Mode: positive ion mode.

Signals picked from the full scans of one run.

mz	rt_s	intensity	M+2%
637.262	879	7.1e1	-
539.157	880	7.3e1	-
447.220	880	1.8e2	-
505.217	883	1.2e2	-
447.223	884	1.5e2	-
447.218	886	1.5e2	-
184.984	888	7.3e1	-
182.961	897	6.5e1	-
141.984	897	8.4e1	-
313.260	898	9.2e1	-
507.229	900	1.0e2	-
507.229	905	1.2e2	-
243.876	905	9.6e1	-
111.018	906	8.0e2	-
143.961	907	1.2e2	-
313.258	908	1.1e2	-
186.978	908	6.4e1	-
112.017	909	4.7e2	-
100.512	909	2.2e2	-
139.989	909	2.2e2	-
113.018	910	9.3e1	-
507.233	912	1.3e2	-
100.016	912	6.8e1	-
140.995	912	9.5e1	-
184.982	913	1.2e2	-
112.520	913	9.1e1	-
111.523	915	1.6e2	-
182.962	915	6.9e1	-
141.982	918	1.1e2	-
559.090	918	7.4e1	-
427.275	921	8.4e1	-
243.878	921	7.3e1	-
524.478	924	6.4e1	-
552.511	926	6.4e1	-
538.495	929	6.6e1	-
578.515	930	8.2e1	-
141.985	930	7.6e1	-
552.502	931	6.9e1	-
608.559	934	6.6e1	-
622.585	934	6.4e1	-
112.520	934	6.6e1	-
592.534	935	6.6e1	-
552.506	935	7.8e1	-
622.569	936	6.5e1	-
536.480	937	6.9e1	-
576.502	938	7.0e1	-
548.477	938	7.3e1	-
538.491	940	8.0e1	-
636.589	940	7.5e1	-
562.491	941	7.1e1	-
564.506	941	8.8e1	-
650.602	942	6.5e1	-
606.547	942	7.7e1	-
550.492	943	8.1e1	-
604.531	943	7.6e1	-
634.573	943	6.5e1	-
632.555	943	7.4e1	-
580.532	944	8.3e1	-
141.984	944	6.5e1	-
578.525	945	7.9e1	-
608.568	945	7.3e1	-
552.502	945	7.9e1	-
622.578	946	6.5e1	-
606.551	947	8.1e1	-
618.542	947	7.2e1	-
540.507	947	6.6e1	-
608.558	949	7.4e1	-
524.479	950	7.0e1	-
568.536	950	7.5e1	-
562.491	950	7.5e1	-
552.506	951	9.0e1	-
143.961	951	6.6e1	-
485.311	951	6.2e1	-
538.490	952	8.4e1	-
568.528	952	6.9e1	-
564.506	953	8.8e1	-
604.529	954	7.7e1	-
582.556	954	7.0e1	-
616.521	954	6.8e1	-
632.560	954	6.6e1	-
604.538	954	6.8e1	-
594.543	956	8.8e1	-
554.525	956	7.7e1	-
578.516	957	9.3e1	-
550.487	957	7.4e1	-
554.516	957	6.3e1	-
284.281	958	1.2e2	-
632.551	958	6.7e1	-
618.544	959	7.3e1	-
590.517	960	8.3e1	-
662.608	960	6.3e1	-
566.521	961	1.0e2	-
310.293	961	4.4e2	-
311.296	961	1.3e2	-
592.535	961	9.6e1	-
634.576	961	8.0e1	-
632.557	962	6.5e1	-
552.513	964	8.2e1	-
604.534	964	7.4e1	-
566.516	965	9.7e1	-
